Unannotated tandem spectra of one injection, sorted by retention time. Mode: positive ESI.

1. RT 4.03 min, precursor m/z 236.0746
<105.0327, 25>
<117.0910, 11>
<155.0721, 7>
<156.0747, 3>
<163.0749, 100>
<217.9898, 3>

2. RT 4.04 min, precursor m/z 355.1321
<145.0213, 8>
<171.0707, 6>
<173.0789, 6>
<179.0008, 6>
<187.0235, 6>
<236.0796, 100>
<237.0874, 13>
<273.0677, 20>
<312.2079, 6>
<331.0573, 8>

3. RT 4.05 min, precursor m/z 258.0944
<105.0329, 26>
<117.0899, 13>
<163.0746, 100>
<164.0778, 11>
<179.0008, 6>
<197.0133, 6>
<197.0827, 5>
<239.1267, 82>
<240.1311, 23>
<241.1368, 5>

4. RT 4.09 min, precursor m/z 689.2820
<169.1233, 70>
<212.1237, 79>
<241.0767, 63>
<327.1978, 100>
<368.7203, 63>
<372.1105, 79>
<547.9199, 72>
<552.9016, 65>
<571.8024, 65>
<617.4048, 65>

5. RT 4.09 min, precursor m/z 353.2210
<105.0365, 33>
<123.0417, 26>
<127.0792, 31>
<133.9678, 26>
<156.1070, 29>
<195.1193, 28>
<217.0807, 28>
<295.2021, 29>
<351.1731, 30>
<351.2117, 100>

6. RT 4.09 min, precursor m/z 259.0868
<103.0719, 84>
<106.0373, 100>
<113.0849, 58>
<123.1158, 56>
<137.0273, 58>
<145.1239, 86>
<163.1399, 56>
<168.1242, 56>
<173.1573, 86>
<257.2492, 72>

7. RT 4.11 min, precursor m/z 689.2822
<119.0867, 64>
<398.4645, 74>
<440.2614, 67>
<459.2767, 64>
<494.3007, 71>
<510.3015, 100>
<529.6548, 62>
<532.5643, 62>
<607.3141, 79>
<686.7315, 76>

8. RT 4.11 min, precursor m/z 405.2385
<125.0961, 7>
<171.0975, 7>
<189.1101, 9>
<217.1441, 17>
<227.1273, 14>
<245.1367, 14>
<369.2272, 15>
<387.2374, 100>
<388.2419, 20>
<389.2440, 5>

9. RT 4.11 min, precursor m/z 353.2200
<89.0375, 30>
<107.0841, 31>
<150.0584, 30>
<186.0513, 34>
<204.1359, 29>
<255.1523, 31>
<277.1386, 31>
<337.2319, 45>
<339.1551, 35>
<351.2104, 100>

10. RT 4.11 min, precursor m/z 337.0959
<109.0267, 71>
<113.0955, 68>
<132.9939, 68>
<134.0714, 68>
<153.0960, 97>
<239.2408, 68>
<284.1730, 71>
<334.2338, 84>
<335.1412, 100>
<335.2206, 74>

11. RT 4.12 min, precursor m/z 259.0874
<113.0601, 40>
<115.0534, 48>
<117.0882, 62>
<132.1127, 47>
<164.0823, 63>
<176.0682, 42>
<225.1455, 52>
<227.0408, 47>
<241.2002, 43>
<257.2473, 100>

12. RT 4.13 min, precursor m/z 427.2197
<135.1186, 40>
<161.1272, 35>
<217.0719, 40>
<225.0768, 40>
<284.1126, 37>
<321.2087, 37>
<329.1859, 37>
<354.2283, 39>
<425.2087, 56>
<425.2494, 100>

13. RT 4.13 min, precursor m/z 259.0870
<107.0840, 35>
<126.1061, 48>
<131.1067, 60>
<135.1139, 37>
<159.1372, 35>
<187.1621, 35>
<202.0448, 35>
<207.1494, 38>
<257.1282, 38>
<257.2472, 100>

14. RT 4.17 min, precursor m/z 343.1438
<101.0228, 8>
<105.0335, 38>
<133.0994, 7>
<151.1613, 8>
<163.0743, 100>
<164.0764, 16>
<165.0960, 8>
<171.0421, 8>
<250.1215, 8>
<309.2071, 14>

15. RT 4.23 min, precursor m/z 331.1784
<105.0329, 18>
<141.0903, 5>
<149.0591, 100>
<150.0646, 8>
<172.1124, 5>
<177.0885, 51>
<179.1072, 9>
<195.0939, 7>
<228.0425, 5>
<315.1975, 6>

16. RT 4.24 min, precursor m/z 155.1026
<95.0487, 13>
<95.0842, 3>
<101.0600, 4>
<109.1011, 100>
<110.1045, 13>
<113.0596, 4>
<119.0855, 3>
<137.0953, 38>
<138.1002, 4>
<155.1054, 14>

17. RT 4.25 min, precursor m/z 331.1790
<105.0330, 25>
<116.0686, 4>
<149.0587, 100>
<150.0610, 7>
<151.0611, 7>
<166.0580, 4>
<177.0857, 16>
<178.0927, 6>
<253.1872, 5>
<254.8762, 5>

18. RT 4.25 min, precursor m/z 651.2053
<115.0747, 12>
<223.1928, 12>
<261.1113, 14>
<291.0717, 15>
<337.1056, 100>
<338.1078, 17>
<349.9123, 12>
<427.2517, 12>
<499.2195, 12>
<649.3536, 17>

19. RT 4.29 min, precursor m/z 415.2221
<171.0998, 11>
<189.1093, 29>
<191.0580, 11>
<227.1247, 100>
<261.1144, 11>
<379.2482, 13>
<397.2216, 22>
<413.1838, 22>
<413.2659, 17>
<413.3733, 16>

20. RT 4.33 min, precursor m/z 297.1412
<107.0488, 100>
<108.0497, 8>
<109.1002, 12>
<111.1146, 12>
<123.0769, 8>
<221.2227, 10>
<239.2358, 15>
<257.2479, 41>
<258.2485, 19>
<275.2567, 20>

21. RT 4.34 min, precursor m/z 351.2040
<107.0470, 43>
<109.0786, 41>
<163.1119, 47>
<183.0855, 43>
<207.1065, 51>
<211.1344, 47>
<239.0958, 41>
<252.1220, 49>
<313.2273, 49>
<349.2008, 100>

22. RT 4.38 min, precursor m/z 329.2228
<105.0342, 31>
<149.0592, 100>
<151.1489, 11>
<155.1470, 10>
<167.1101, 10>
<211.1302, 17>
<259.2831, 10>
<275.2056, 9>
<304.2980, 10>
<327.2111, 14>

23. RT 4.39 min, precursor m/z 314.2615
<105.0353, 30>
<106.0379, 9>
<123.0784, 8>
<135.0330, 8>
<146.0594, 9>
<149.0588, 100>
<150.0624, 14>
<243.1740, 8>
<278.2467, 9>
<312.1759, 10>

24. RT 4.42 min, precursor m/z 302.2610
<111.1189, 8>
<183.1670, 12>
<201.1895, 9>
<236.2379, 23>
<237.2506, 13>
<249.2216, 15>
<266.2474, 100>
<267.2495, 34>
<284.2557, 8>
<285.2731, 11>

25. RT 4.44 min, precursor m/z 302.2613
<183.1716, 9>
<200.2022, 5>
<236.2360, 12>
<237.2430, 4>
<249.2175, 4>
<264.2330, 6>
<266.2471, 100>
<267.2496, 14>
<284.2559, 9>
<285.2740, 4>

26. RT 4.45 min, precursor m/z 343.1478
<105.0333, 20>
<160.1244, 8>
<163.0746, 100>
<164.0810, 9>
<165.0985, 7>
<184.1578, 8>
<243.1245, 12>
<273.1777, 7>
<289.1797, 7>
<323.1894, 8>

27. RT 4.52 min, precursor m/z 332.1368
<101.0447, 5>
<105.0331, 16>
<107.0881, 5>
<121.0626, 8>
<149.0589, 100>
<150.0622, 23>
<213.0454, 7>
<263.0696, 6>
<269.1377, 6>
<295.1944, 6>

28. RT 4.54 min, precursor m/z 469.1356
<150.0262, 31>
<209.1129, 29>
<214.1350, 29>
<233.0739, 29>
<235.0945, 29>
<415.1919, 29>
<434.2744, 33>
<466.2451, 100>
<467.2275, 30>
<467.2626, 38>

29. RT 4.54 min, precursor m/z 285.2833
<113.0583, 10>
<121.0976, 10>
<130.0616, 10>
<198.1356, 10>
<201.1809, 12>
<224.0994, 11>
<233.1675, 13>
<240.2306, 67>
<249.2291, 10>
<285.2865, 100>

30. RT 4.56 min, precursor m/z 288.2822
<106.0878, 100>
<137.1297, 47>
<165.0908, 47>
<235.2043, 47>
<241.2372, 60>
<250.1056, 43>
<253.1743, 62>
<269.0496, 45>
<270.1988, 43>
<286.2948, 91>

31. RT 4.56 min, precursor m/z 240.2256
<105.0328, 31>
<105.0711, 31>
<106.0373, 32>
<153.0517, 32>
<163.0751, 100>
<179.0645, 34>
<183.1750, 41>
<186.1326, 41>
<217.0924, 31>
<238.1836, 31>

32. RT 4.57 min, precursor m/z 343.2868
<163.0741, 16>
<240.2321, 100>
<241.2344, 15>

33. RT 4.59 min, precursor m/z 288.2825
<104.0688, 15>
<106.0876, 18>
<210.1072, 15>
<225.2169, 15>
<242.2411, 22>
<249.1162, 17>
<254.2454, 49>
<272.2563, 100>
<273.2607, 17>
<281.1645, 20>

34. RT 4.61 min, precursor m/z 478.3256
<97.0617, 34>
<119.0844, 36>
<155.1074, 39>
<161.1171, 30>
<163.0712, 30>
<195.1692, 29>
<264.2480, 36>
<316.2794, 100>
<317.2903, 46>
<442.7008, 37>

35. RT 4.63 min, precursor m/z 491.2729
<111.0435, 27>
<183.1017, 13>
<245.1371, 11>
<273.1686, 100>
<274.1765, 17>
<337.1040, 10>
<401.2148, 60>
<402.2173, 22>
<473.2735, 55>
<474.2808, 17>

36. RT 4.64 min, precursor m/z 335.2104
<105.0345, 23>
<106.0344, 30>
<123.1122, 26>
<149.0610, 100>
<150.0622, 22>
<183.1367, 23>
<184.0688, 23>
<215.1371, 24>
<278.9055, 24>
<317.2232, 29>

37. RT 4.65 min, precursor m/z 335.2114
<105.0337, 48>
<106.0366, 56>
<149.0599, 44>
<150.0616, 100>
<219.1389, 37>
<251.2420, 37>
<263.0728, 37>
<293.1239, 37>
<316.2933, 48>
<319.3336, 37>

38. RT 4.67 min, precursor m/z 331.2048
<105.0325, 30>
<107.0840, 12>
<121.1020, 9>
<125.0954, 16>
<149.0588, 100>
<150.0617, 23>
<171.0991, 18>
<189.1086, 17>
<190.1111, 9>
<316.2891, 9>

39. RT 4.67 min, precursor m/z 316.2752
<105.0312, 15>
<111.0781, 10>
<125.0923, 9>
<149.0588, 100>
<226.0531, 10>
<233.0808, 10>
<250.2496, 10>
<279.1957, 17>
<280.2653, 14>
<281.2687, 22>

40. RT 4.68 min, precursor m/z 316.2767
<105.0332, 5>
<149.0595, 24>
<197.1896, 6>
<250.2515, 17>
<251.2548, 5>
<262.2487, 5>
<278.2458, 7>
<280.2628, 100>
<281.2658, 14>
<298.2711, 14>

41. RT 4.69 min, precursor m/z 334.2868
<95.0915, 5>
<105.0325, 12>
<109.0997, 5>
<120.0656, 7>
<149.0587, 75>
<237.2211, 5>
<280.2645, 11>
<298.2752, 17>
<316.2841, 100>
<317.2859, 24>

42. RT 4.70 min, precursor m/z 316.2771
<149.0585, 5>
<197.1886, 4>
<214.2145, 4>
<250.2521, 11>
<280.2628, 100>
<281.2656, 15>
<298.2730, 8>

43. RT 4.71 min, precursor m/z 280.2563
<108.0801, 44>
<119.0693, 40>
<137.0947, 42>
<149.0211, 45>
<207.1465, 42>
<214.0390, 45>
<231.9409, 44>
<237.0282, 42>
<250.2512, 100>
<265.1407, 65>

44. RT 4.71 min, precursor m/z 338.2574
<101.0227, 89>
<105.0304, 96>
<183.1070, 89>
<239.0650, 93>
<247.2400, 93>
<265.2508, 100>
<281.3045, 85>
<301.2096, 93>
<305.2108, 85>
<315.0491, 89>

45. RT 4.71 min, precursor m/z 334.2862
<105.0344, 13>
<121.1020, 7>
<149.0583, 100>
<149.0787, 7>
<150.0630, 16>
<163.0408, 7>
<273.0298, 7>
<274.0952, 7>
<279.2352, 7>
<332.3188, 16>

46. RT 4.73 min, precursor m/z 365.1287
<149.0202, 100>
<156.1119, 59>
<166.0809, 62>
<187.1512, 54>
<267.2720, 64>
<283.1951, 67>
<288.1550, 56>
<289.1751, 56>
<303.1615, 62>
<317.1240, 56>

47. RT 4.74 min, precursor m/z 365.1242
<157.1022, 83>
<193.0806, 93>
<256.7108, 76>
<265.2412, 90>
<287.1300, 100>
<298.1079, 76>
<299.1765, 76>
<342.1494, 93>
<347.1519, 79>
<363.1808, 86>

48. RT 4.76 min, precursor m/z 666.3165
<101.0561, 6>
<111.0435, 13>
<112.0450, 6>
<155.0695, 62>
<156.0713, 6>
<173.0810, 12>
<217.1061, 14>
<649.3049, 100>
<650.3065, 29>
<651.3131, 13>

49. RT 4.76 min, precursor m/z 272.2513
<99.0759, 7>
<100.0747, 10>
<169.0509, 6>
<224.2370, 13>
<235.1708, 9>
<236.2377, 10>
<237.2339, 6>
<254.2471, 100>
<254.9909, 7>
<255.2529, 14>

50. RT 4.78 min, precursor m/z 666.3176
<111.0434, 15>
<113.0579, 4>
<127.0748, 5>
<155.0696, 68>
<156.0735, 5>
<173.0802, 18>
<217.1057, 14>
<649.3058, 100>
<650.3073, 37>
<651.3123, 7>

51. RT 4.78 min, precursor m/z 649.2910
<111.0438, 58>
<113.0589, 16>
<137.0604, 16>
<155.0701, 100>
<156.0725, 18>
<173.0795, 26>
<217.1032, 13>
<337.1025, 62>
<561.2434, 12>
<646.3798, 10>

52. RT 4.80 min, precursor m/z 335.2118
<149.0590, 100>
<150.0630, 81>
<153.1304, 49>
<223.0886, 40>
<233.1628, 47>
<239.1142, 44>
<297.1440, 46>
<316.2768, 51>
<333.1839, 46>
<333.2094, 65>

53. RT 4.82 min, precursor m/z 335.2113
<105.0330, 77>
<149.0582, 76>
<150.0642, 100>
<179.1470, 35>
<207.9514, 38>
<260.2010, 35>
<316.1900, 34>
<316.2820, 32>
<317.2318, 34>
<319.1887, 42>

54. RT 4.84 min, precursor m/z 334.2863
<105.0323, 31>
<105.0569, 10>
<106.0362, 9>
<149.0589, 100>
<150.0623, 31>
<193.0861, 9>
<298.2693, 11>
<316.2838, 84>
<317.2900, 16>
<332.3125, 15>

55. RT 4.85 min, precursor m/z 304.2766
<109.1003, 7>
<113.0609, 7>
<238.2465, 7>
<239.2310, 7>
<256.2629, 9>
<268.2624, 71>
<269.2680, 9>
<285.2778, 10>
<286.2741, 100>
<287.2760, 14>

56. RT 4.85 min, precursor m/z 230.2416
<97.9904, 51>
<137.0575, 54>
<149.0583, 85>
<172.9584, 56>
<182.9537, 66>
<186.9581, 100>
<187.0995, 59>
<212.2333, 54>
<213.2399, 85>
<228.2736, 54>

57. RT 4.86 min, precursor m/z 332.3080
<105.0326, 44>
<106.0372, 7>
<143.0000, 7>
<149.0589, 100>
<150.0648, 23>
<151.0668, 9>
<155.1063, 7>
<184.1011, 7>
<256.1090, 8>
<316.2857, 10>

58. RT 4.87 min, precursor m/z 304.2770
<109.1077, 7>
<113.0553, 17>
<228.1024, 7>
<256.2614, 19>
<257.2628, 8>
<268.2610, 100>
<269.2650, 9>
<285.2764, 15>
<286.2724, 87>
<287.2760, 15>

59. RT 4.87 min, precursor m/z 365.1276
<91.0542, 68>
<156.0746, 63>
<233.2873, 66>
<239.0957, 61>
<243.0501, 63>
<267.2687, 100>
<277.1053, 68>
<362.3002, 63>
<363.2132, 100>
<363.3378, 63>

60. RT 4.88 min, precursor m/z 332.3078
<105.0322, 21>
<137.0738, 6>
<149.0585, 100>
<150.0598, 10>
<232.0772, 6>
<264.2674, 13>
<294.2791, 14>
<295.2746, 6>
<313.6708, 7>
<332.3121, 25>

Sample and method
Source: Homo sapiens
Instrument: maXis
Preparation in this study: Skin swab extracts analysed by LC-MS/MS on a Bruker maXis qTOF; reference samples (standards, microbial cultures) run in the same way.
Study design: Skin swabs from two human subjects were collected over a grid of body sites and time points to map molecules across the skin surface. Beauty products, chemical standards, cosmetic ingredients, human cells and microbe extracts were run as references for molecular networking.
Run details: material: skin swab
Title: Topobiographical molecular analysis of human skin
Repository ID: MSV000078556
